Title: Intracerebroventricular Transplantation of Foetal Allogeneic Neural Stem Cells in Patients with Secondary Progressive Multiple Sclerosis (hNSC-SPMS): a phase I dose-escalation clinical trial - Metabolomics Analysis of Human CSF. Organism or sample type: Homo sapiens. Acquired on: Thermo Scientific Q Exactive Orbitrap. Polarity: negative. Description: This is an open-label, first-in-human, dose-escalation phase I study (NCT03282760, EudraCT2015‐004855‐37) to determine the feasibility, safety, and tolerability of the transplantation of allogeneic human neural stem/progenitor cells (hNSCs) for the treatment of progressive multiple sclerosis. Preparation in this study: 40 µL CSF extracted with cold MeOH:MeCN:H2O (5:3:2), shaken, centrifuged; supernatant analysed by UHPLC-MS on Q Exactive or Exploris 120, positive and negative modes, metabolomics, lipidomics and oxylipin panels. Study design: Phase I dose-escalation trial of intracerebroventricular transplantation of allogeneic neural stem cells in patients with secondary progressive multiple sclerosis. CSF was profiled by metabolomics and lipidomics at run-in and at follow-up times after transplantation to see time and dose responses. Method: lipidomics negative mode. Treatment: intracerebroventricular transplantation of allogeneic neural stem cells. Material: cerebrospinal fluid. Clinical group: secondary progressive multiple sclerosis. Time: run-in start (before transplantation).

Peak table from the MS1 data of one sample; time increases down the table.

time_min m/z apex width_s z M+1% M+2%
2.68 333.1383 1.2e5 5 - - -
2.68 595.1564 1.1e5 9 - - -
2.68 699.0761 1.1e5 4 - - -
2.69 597.0798 1.7e5 24 - - -
2.69 998.2582 1.2e5 11 - - -
2.72 377.0036 1.2e6 7 - - -
2.72 695.3122 1.2e6 5 1 34 6
2.72 509.0642 5.0e5 7 - - -
2.72 304.9644 4.2e5 7 - - -
2.72 603.0878 3.7e5 7 - - -
2.72 650.1081 3.3e5 5 - - -
2.72 222.9377 1.1e5 7 - - -
2.72 232.9241 1.1e5 8 - - -
2.72 605.0854 1.1e5 11 - - -
2.74 313.0786 2.6e7 16 - - -
2.74 297.0471 2.1e7 16 - - -
2.74 314.0779 5.3e6 14 - - -
2.74 315.0751 3.8e6 13 1 12 5
2.74 298.0461 3.8e6 15 - - -
2.74 299.0438 2.9e6 14 - - -
2.74 223.3756 1.3e6 4 1 14 10
2.74 311.0993 1.2e6 7 - - -
2.74 222.6780 1.1e6 4 - - -
2.74 571.1115 6.8e5 9 1 40 73
2.74 150.0079 6.4e5 10 - - -
2.74 581.1401 5.0e5 8 1 46 27
2.74 239.4453 4.4e5 4 - - -
2.74 300.0433 3.5e5 13 - - -
2.74 238.6712 3.5e5 4 - - -
2.74 135.0473 3.0e5 4 - - -
2.74 242.0608 2.4e5 5 - - -
2.74 223.1197 2.2e5 4 - - -
2.74 206.9962 2.1e5 5 - - -
2.74 223.6761 1.6e5 4 - - -
2.74 159.9451 1.5e5 15 - - -
2.74 301.0411 1.2e5 14 - - -
2.76 255.2328 9.3e6 6 1 16 1
2.76 222.6834 6.5e5 4 - - -
2.76 395.0687 4.8e5 5 1 35 26
2.76 300.0254 4.1e5 20 - - -
2.76 431.0331 4.1e5 26 - - -
2.76 519.1025 3.2e5 15 - - -
2.76 717.3569 3.0e5 7 1 62 -
2.76 312.0986 2.7e5 5 - - -
2.76 221.0487 2.1e5 15 - - -
2.76 238.6769 1.9e5 5 - - -
2.76 337.2362 1.8e5 6 - - -
2.76 729.1782 1.6e5 5 - - -
2.76 984.2069 1.5e5 12 - - -
2.76 313.6574 1.5e5 4 - - -
2.76 983.2062 1.1e5 9 - - -
2.77 463.0605 8.7e5 6 - - -
2.77 509.0096 2.6e5 8 - - -
2.77 735.0964 2.2e5 4 - - -
2.77 135.0470 2.0e5 8 - - -
2.77 1062.1845 1.1e5 2 - - -
2.78 599.0602 1.2e6 5 1 49 41
2.78 635.0367 5.3e5 4 1 62 68
2.78 662.0554 2.0e5 4 1 52 61
2.78 510.0109 1.4e5 7 - - -
2.78 639.0327 1.4e5 4 - - -
2.78 1063.1816 1.2e5 4 - - -
2.78 683.0921 1.1e5 3 - - -
2.78 407.2651 1.1e5 20 - - -
2.79 299.0265 2.0e6 43 - - -
2.79 389.2910 1.4e6 7 1 24 -
2.79 158.9745 3.0e5 108 - - -
2.79 465.0566 1.7e5 8 - - -
2.80 460.0933 4.2e5 15 - - -
2.80 523.0615 4.1e5 15 - - -
2.80 464.0606 3.4e5 5 - - -
2.80 525.0592 1.1e5 14 - - -
2.81 529.1035 1.8e5 15 - - -
2.81 669.1200 1.3e5 4 - - -
2.81 281.2488 3.3e5 6 1 26 -
2.81 301.0231 2.8e5 20 - - -
2.81 654.0894 1.3e5 11 - - -
2.82 460.0771 7.3e5 10 - - -
2.82 524.0615 1.6e5 15 - - -
2.82 433.0110 1.4e5 8 - - -
2.83 150.0079 6.1e5 2 - - -
2.83 985.2054 1.5e5 6 - - -
2.83 520.1031 1.5e5 27 - - -
2.83 598.1016 1.3e5 2 - - -
2.86 582.0497 1.7e5 8 - - -
2.86 375.0244 1.3e5 12 - - -
2.87 465.1095 7.5e6 10 1 25 5
2.87 497.0926 2.7e6 11 1 38 56
2.87 683.1732 6.8e5 5 - - -
2.87 317.0369 6.3e5 9 1 23 18
2.87 524.1122 3.4e5 7 - - -
2.87 431.0864 2.7e5 8 - - -
2.87 1133.2233 2.6e5 12 1 101 93
2.87 905.2291 2.3e5 5 1 63 79
2.87 269.2486 2.3e5 8 - - -
2.87 653.0893 1.9e5 6 - - -
2.87 359.0839 1.9e5 5 - - -
2.87 736.0940 1.6e5 7 - - -
2.87 461.3880 1.5e5 13 - - -
2.87 284.9747 1.4e5 5 - - -
2.87 676.0987 1.4e5 10 - - -
2.87 358.9930 1.3e5 7 - - -
2.87 281.0161 1.3e5 8 - - -
2.87 579.1799 1.2e5 14 - - -
2.88 461.1161 3.9e8 10 1 44 27
2.88 923.2399 4.0e7 5 1 83 73
2.88 521.1369 2.6e7 10 1 43 25
2.88 389.0766 1.6e7 10 1 27 15
2.88 507.1213 4.4e6 26 - - -
2.88 593.1224 4.0e6 5 1 52 29
2.88 371.0659 3.9e6 14 1 28 19
2.88 743.1394 2.6e6 6 1 75 54
2.88 815.1796 1.7e6 5 1 72 49
2.88 543.1209 1.3e6 9 1 38 21
2.88 150.0079 7.0e5 4 1 12 -
2.88 525.1319 7.0e5 5 1 22 -
2.88 833.1893 6.0e5 4 1 73 51
2.88 684.1734 5.0e5 4 1 52 25
2.88 501.0868 2.6e5 10 1 46 -
2.88 339.0027 2.3e5 4 - - -
2.88 461.3961 2.1e5 9 - - -
2.88 504.1222 1.9e5 8 - - -
2.88 537.1331 1.7e5 10 - - -
2.88 460.8450 1.5e5 11 - - -
2.88 449.0986 1.5e5 9 - - -
2.88 490.9979 1.4e5 11 - - -
2.88 746.3890 1.4e5 10 - - -
2.88 551.1477 1.3e5 8 - - -
2.90 655.1589 5.4e5 5 1 60 34
2.90 510.1198 4.2e5 15 - - -
2.90 431.1234 3.8e5 14 1 41 34
2.90 135.0470 2.9e5 4 - - -
2.90 393.0707 1.8e5 7 - - -
2.90 536.1346 1.6e5 15 - - -
2.91 151.0053 6.3e5 11 - - -
2.91 645.1304 3.7e5 6 1 58 -
2.92 1074.2575 5.5e5 17 1 102 64
2.92 1073.2562 5.1e5 6 - - -
2.92 998.2583 1.4e5 3 1 78 -
2.95 475.1311 2.6e5 5 1 42 -
2.97 283.2643 7.5e6 5 1 19 2
2.97 745.3878 1.9e5 10 - - -
2.97 365.2669 1.7e5 4 1 18 -
2.98 417.3226 1.6e5 5 1 31 -
2.98 733.0654 1.5e5 14 - - -
2.99 655.1232 3.5e5 6 1 55 29
2.99 595.1550 2.3e5 6 1 47 40
2.99 253.0752 1.9e5 4 - - -
3.00 821.1167 1.1e5 10 - - -
3.01 521.0827 5.1e7 8 1 48 33
3.01 445.0848 7.3e6 12 1 38 22
3.01 449.0435 3.7e6 7 1 39 23
3.01 611.1330 3.3e6 6 1 51 34
3.01 581.1041 2.5e6 6 1 47 29
3.01 647.1096 2.3e6 6 1 56 77
3.01 491.0904 1.8e6 5 1 39 24
3.01 525.0773 1.7e6 6 1 28 6
3.01 674.1287 1.4e6 8 1 57 40
3.01 377.0037 1.1e6 9 1 25 17
3.01 1223.2735 8.7e5 3 1 108 -
3.01 419.0509 6.3e5 7 1 29 20
3.01 509.0645 4.9e5 6 1 41 21
3.01 603.0862 4.2e5 6 1 48 34
3.01 347.0112 2.9e5 6 1 18 15
3.01 437.0252 1.7e5 4 1 20 18
3.01 519.8328 1.4e5 5 1 49 33
3.01 551.1113 1.2e5 5 1 48 24
3.01 805.1058 1.0e5 19 1 39 -
3.03 695.1657 3.5e5 8 1 53 37
3.03 522.3253 2.0e5 3 1 44 -
3.03 589.0703 1.6e5 4 - - -
3.03 240.0637 1.1e5 5 - - -
3.03 223.3758 1.1e5 4 - - -
3.04 150.0080 6.4e5 4 1 5 3
3.04 729.1776 5.6e5 5 1 70 56
3.04 719.1497 3.6e5 7 1 72 80
3.04 387.0975 3.4e5 4 - - -
3.04 746.1690 1.7e5 6 1 65 54
3.04 657.1416 1.1e5 4 1 55 38
3.05 581.0505 2.9e5 4 - - -
3.05 1283.2401 1.6e5 4 1 114 -
3.05 671.0999 4.5e6 5 1 60 48
3.05 707.0767 7.7e5 4 1 54 67
3.05 734.0955 3.3e5 4 1 52 -
3.05 731.0667 3.0e5 10 1 64 -
3.05 711.0723 1.6e5 4 1 44 -
3.07 596.1217 1.2e5 6 - - -
3.09 669.1199 2.7e5 9 1 60 -
3.11 729.1420 1.1e5 5 1 51 44
3.12 595.1015 1.7e6 8 1 55 37
3.12 505.0509 2.6e5 16 1 40 33
3.14 535.0987 6.4e5 4 1 45 31
3.14 820.1878 1.4e5 4 1 66 49
3.15 803.1974 1.4e5 4 1 75 53
3.15 311.2958 1.3e5 5 1 23 -
3.15 793.1693 1.3e5 3 1 69 80
3.23 747.1381 1.9e5 10 - - -
3.24 893.1574 1.8e5 6 1 78 73
3.24 803.1067 1.3e5 10 1 72 -
3.28 743.1917 1.8e5 4 1 64 44
